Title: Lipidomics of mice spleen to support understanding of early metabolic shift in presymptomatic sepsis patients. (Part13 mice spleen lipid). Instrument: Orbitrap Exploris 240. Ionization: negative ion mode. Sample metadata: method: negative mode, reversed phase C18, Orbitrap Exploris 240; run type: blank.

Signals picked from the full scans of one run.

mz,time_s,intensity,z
968.191,817,2.8e4,-
550.799,818,4.1e4,-
1292.124,818,3.7e4,-
384.875,818,3.4e4,-
278.829,818,2.8e4,-
323.899,818,2.7e4,-
639.230,818,2.5e4,-
1025.160,818,2.4e4,-
297.047,818,4.5e4,-
241.056,818,4.3e4,-
203.060,818,4.3e4,-
702.809,818,3.7e4,-
224.028,818,3.4e4,-
225.025,818,3.4e4,-
593.854,818,2.6e4,-
255.922,818,2.4e4,-
387.097,819,2.8e4,-
734.829,819,2.6e4,-
667.515,820,3.3e4,-
745.138,820,3.0e4,-
698.291,820,2.9e4,-
295.043,820,2.6e4,-
691.536,820,2.6e4,-
285.853,820,2.6e4,-
326.904,821,3.3e4,-
730.342,821,3.3e4,-
728.341,821,2.9e4,-
455.862,821,2.8e4,-
307.935,822,3.2e4,-
728.811,822,2.7e4,-
513.169,822,2.9e4,-
445.108,822,2.6e4,-
275.824,823,3.2e4,-
263.852,823,2.8e4,-
708.826,823,2.7e4,-
298.887,823,2.3e4,-
517.112,824,2.3e4,-
502.859,824,3.1e4,-
262.892,824,2.9e4,-
614.227,825,2.5e4,-
657.824,825,2.4e4,-
434.872,826,2.4e4,-
342.051,826,2.3e4,-
242.852,826,2.2e4,-
359.973,826,3.7e4,-
283.856,826,3.3e4,-
446.846,826,2.4e4,-
723.577,827,2.6e4,-
317.965,828,2.4e4,-
473.851,828,2.4e4,-
705.819,828,2.7e4,-
1243.259,829,2.5e4,-
656.814,829,2.3e4,-
592.837,830,3.9e4,-
620.219,830,3.7e4,-
217.850,830,3.0e4,-
569.846,830,4.4e4,-
638.834,830,4.1e4,-
315.965,830,3.9e4,-
203.844,830,2.7e4,-
420.068,831,2.5e4,-
557.816,831,2.3e4,-
313.054,832,2.5e4,-
306.937,833,2.9e4,-
348.879,833,2.6e4,-
589.838,834,2.5e4,-
878.215,835,2.5e4,-
805.195,835,3.1e4,-
455.862,835,2.4e4,-
343.909,835,2.3e4,-
585.821,835,2.3e4,-
951.235,835,2.3e4,-
358.860,836,3.5e4,-
241.883,836,2.4e4,-
491.830,837,3.0e4,-
667.856,837,2.3e4,-
1366.140,837,5.3e4,-
1264.297,837,5.2e4,1
530.866,837,4.8e4,-
1347.224,837,4.5e4,1
1364.140,837,3.7e4,1
295.044,837,2.6e4,-
387.875,837,2.6e4,-
699.804,837,2.5e4,-
311.934,837,2.3e4,-
1350.175,838,4.4e4,-
693.789,838,2.6e4,-
343.894,838,2.3e4,-
242.852,838,2.3e4,-
1192.163,839,5.4e4,1
1196.161,840,4.3e4,-
375.877,841,2.6e4,-
588.826,841,2.4e4,-
204.957,841,2.3e4,-
365.140,841,3.0e4,-
299.905,841,2.3e4,-
740.338,842,2.3e4,-
322.904,843,3.7e4,-
550.798,843,2.5e4,-
236.929,843,2.7e4,-
274.960,843,2.4e4,-
627.557,844,4.0e4,-
705.576,844,2.9e4,-
265.904,844,2.2e4,-
692.787,845,2.7e4,-
723.577,845,2.6e4,-
877.214,845,3.1e4,1
353.200,845,2.3e4,-
728.812,846,2.9e4,-
638.592,847,3.7e4,-
506.132,847,3.0e4,-
593.853,847,2.3e4,-
305.899,847,2.5e4,-
625.803,848,2.4e4,-
705.820,849,2.4e4,-
230.900,851,2.6e4,-
774.809,851,2.5e4,-
693.789,853,2.6e4,-
387.097,853,2.5e4,-
213.870,853,2.3e4,-
1389.313,853,3.9e4,1
234.912,853,3.1e4,-
317.892,853,2.8e4,-
745.137,853,2.7e4,-
615.843,853,2.5e4,-
848.810,853,2.4e4,-
770.796,853,2.3e4,-
1312.297,854,4.9e4,-
1338.314,854,4.1e4,1
677.544,854,3.7e4,-
1423.195,854,3.0e4,1
502.859,854,2.5e4,-
1420.242,855,4.6e4,1
595.121,855,2.4e4,-
305.927,855,2.4e4,-
384.861,855,2.3e4,-
362.874,856,2.6e4,-
766.400,857,3.3e4,-
289.938,857,2.6e4,-
695.791,857,2.4e4,-
758.369,857,4.8e4,1
740.338,857,2.8e4,-
646.855,857,2.4e4,-
779.378,858,2.6e4,-
691.262,858,2.4e4,-
259.897,858,2.3e4,-
358.860,858,2.8e4,-
357.878,858,2.6e4,-
526.853,858,2.4e4,-
1267.183,859,4.5e4,1
679.367,859,3.1e4,-
278.828,859,3.0e4,-
523.850,859,2.3e4,-
1266.180,860,3.4e4,-
659.824,860,2.6e4,-
290.873,860,2.5e4,-
724.802,860,2.6e4,-
364.939,860,2.4e4,-
618.786,862,3.9e4,-
797.382,862,2.4e4,-
362.874,862,2.3e4,-
525.866,862,3.2e4,-
381.858,862,2.8e4,-
492.361,862,2.7e4,-
443.865,862,2.4e4,-
208.977,863,2.3e4,-
848.811,864,2.5e4,-
754.656,865,4.1e4,-
766.626,865,2.6e4,-
250.981,866,3.1e4,-
804.197,866,4.0e4,-
686.772,866,2.8e4,-
500.141,866,2.6e4,-
244.888,866,2.6e4,-
426.847,866,2.3e4,-
342.824,867,2.7e4,-
728.640,868,2.9e4,-
604.870,868,2.6e4,-
690.261,868,5.1e4,-
1464.331,868,4.1e4,-
691.536,868,3.9e4,-
1387.312,868,3.8e4,1
1413.330,868,3.6e4,-
592.836,868,2.4e4,-
422.229,868,2.3e4,-
666.841,869,4.2e4,-
655.159,869,3.6e4,1
721.414,869,2.4e4,-
698.291,870,3.2e4,-
497.847,870,2.6e4,-
578.868,870,2.6e4,-
293.884,870,2.3e4,-
265.904,872,3.3e4,-
588.825,872,2.7e4,-
758.370,872,2.3e4,-
494.835,872,2.3e4,-
699.806,873,2.8e4,-
204.980,873,2.6e4,-
559.818,873,2.5e4,-
209.080,874,2.4e4,-
562.821,874,2.4e4,-
420.068,874,2.3e4,-
667.857,874,2.6e4,-
720.281,875,2.7e4,-
708.765,875,2.5e4,-
342.051,875,2.3e4,-
1341.202,876,2.3e4,-
1344.197,877,4.1e4,-
1342.198,877,3.6e4,1
236.929,878,2.9e4,-
722.279,878,2.7e4,-
721.414,878,2.6e4,-
705.819,879,2.7e4,-
738.661,879,2.7e4,-
410.812,880,4.4e4,-
634.822,880,4.1e4,-
780.824,880,3.7e4,-
712.645,880,3.1e4,-
272.959,880,2.4e4,-
366.905,880,2.3e4,-
375.877,880,2.3e4,-
589.839,880,2.8e4,-
523.849,880,2.6e4,-
724.802,880,2.5e4,-
387.097,881,2.6e4,-
411.881,882,3.6e4,-
733.310,882,3.5e4,-
806.624,882,2.8e4,-
776.813,882,2.5e4,-
609.593,882,2.4e4,-
742.655,883,2.8e4,-
588.827,883,2.7e4,-
564.148,883,2.6e4,-
453.866,884,2.5e4,-
756.372,884,2.5e4,-
378.275,885,2.5e4,-
894.508,885,2.4e4,-
734.828,886,2.6e4,-
489.829,886,3.1e4,-
358.860,886,2.7e4,-
227.495,886,2.3e4,-
515.114,887,3.1e4,-
786.399,888,3.1e4,-
217.850,888,2.5e4,-
399.927,888,2.4e4,-
203.844,888,2.9e4,-
517.112,888,2.8e4,-
416.846,888,2.4e4,-
292.870,888,2.3e4,-
784.403,889,5.1e4,-
793.655,889,4.4e4,1
728.812,890,2.4e4,-
404.881,890,2.3e4,-
594.841,891,2.4e4,-
400.783,891,2.3e4,-
646.856,892,2.4e4,-
599.565,892,4.4e4,-
731.176,892,3.8e4,-
296.951,892,2.3e4,-
492.898,893,4.7e4,-
1416.215,893,3.4e4,-
343.894,893,2.3e4,-
659.824,894,2.7e4,-
218.934,894,2.4e4,-
726.660,894,2.8e4,-
592.837,894,2.5e4,-
443.865,894,2.4e4,-
731.312,895,4.0e4,-
711.837,895,2.5e4,-
740.339,895,3.1e4,-
565.281,895,2.8e4,-
299.905,895,2.4e4,-
469.000,895,2.2e4,-
746.642,896,3.2e4,-
770.796,896,3.1e4,-
263.852,896,2.4e4,-
466.160,896,2.4e4,-
525.865,897,3.0e4,-
305.900,897,2.5e4,-
246.892,897,2.3e4,-
756.670,897,4.3e4,1
702.808,897,2.7e4,-
259.897,897,2.6e4,-
320.875,898,3.3e4,-
274.960,898,2.3e4,-
776.570,899,3.0e4,-
500.141,899,2.8e4,-
886.481,899,2.2e4,-
503.881,899,2.7e4,-
225.798,899,2.4e4,-
278.828,899,2.4e4,-
217.850,900,2.4e4,-
527.869,900,2.4e4,-
262.892,901,2.4e4,-
627.804,903,2.3e4,-
878.216,903,2.3e4,-
699.806,903,2.4e4,-
660.825,905,2.7e4,-
696.651,906,3.0e4,-
638.832,906,2.4e4,-
317.951,907,2.2e4,-
575.179,907,2.2e4,-
740.677,907,4.7e4,1
757.670,908,3.1e4,-
730.648,908,2.6e4,-
770.797,909,2.3e4,-
770.687,909,3.1e4,-
721.414,910,3.0e4,-
562.823,911,2.5e4,-
233.915,911,2.5e4,-
761.777,911,2.4e4,-
766.783,911,2.3e4,-
763.576,912,3.3e4,-
453.866,912,2.3e4,-
363.941,912,2.3e4,-
236.929,913,3.0e4,-
259.816,913,2.7e4,-
546.182,913,2.3e4,-
585.822,913,2.2e4,-
574.848,915,2.3e4,-
638.830,915,2.3e4,-
659.824,917,2.4e4,-
884.482,918,2.9e4,-
588.826,919,2.5e4,-
771.685,919,2.4e4,-
695.792,919,2.3e4,-
754.693,920,3.7e4,1
702.810,920,2.5e4,-
776.813,921,2.5e4,-
801.693,921,2.8e4,-
784.704,922,4.9e4,-
774.673,922,3.7e4,-
355.158,922,3.4e4,-
322.872,922,2.6e4,-
223.985,923,2.4e4,-
696.860,923,2.4e4,-
228.963,923,3.1e4,-
546.182,923,2.7e4,-
728.812,923,2.5e4,-
634.891,923,2.4e4,-
284.899,924,3.8e4,-
595.856,925,2.8e4,-
366.905,925,2.5e4,-
598.854,927,4.3e4,-
506.861,927,2.9e4,-
615.843,927,2.6e4,-
589.840,927,2.4e4,-
272.959,927,2.4e4,-
591.837,927,3.0e4,-
656.813,929,3.2e4,-
459.883,929,2.8e4,-
884.482,929,2.6e4,-
503.881,929,2.4e4,-
724.683,930,3.8e4,-
227.967,930,3.5e4,-
804.197,930,3.1e4,-
420.899,930,3.1e4,-
704.812,930,2.8e4,-
785.701,932,3.2e4,-
836.696,932,3.0e4,-
225.025,932,2.3e4,-
758.679,932,3.4e4,-
667.857,932,3.1e4,-
854.830,933,3.0e4,-
327.180,933,2.3e4,-
565.281,934,2.3e4,-
584.206,935,2.7e4,-
657.827,935,2.5e4,-
730.818,935,2.3e4,-
702.809,936,2.5e4,-
416.846,936,2.8e4,-
384.862,936,2.7e4,-
699.806,937,2.5e4,-
705.820,938,2.6e4,-
807.626,938,2.5e4,-
525.143,938,2.5e4,-
315.075,938,2.3e4,-
265.904,939,3.0e4,-
393.893,939,2.4e4,-
273.827,939,2.3e4,-
443.865,940,2.4e4,-
489.214,940,2.5e4,-
525.867,940,2.3e4,-
527.869,941,2.3e4,-
484.834,941,2.3e4,-
521.854,942,2.7e4,-
360.857,942,2.3e4,-
425.865,942,2.3e4,-
206.994,942,2.4e4,-
782.723,943,4.6e4,-
265.850,943,2.8e4,-
877.215,943,2.7e4,-
803.830,943,2.5e4,-
673.874,944,2.5e4,-
437.892,944,2.3e4,-
458.129,944,2.3e4,-
296.951,944,2.3e4,-
734.828,944,3.5e4,-
293.884,944,2.6e4,-
363.941,945,3.2e4,-
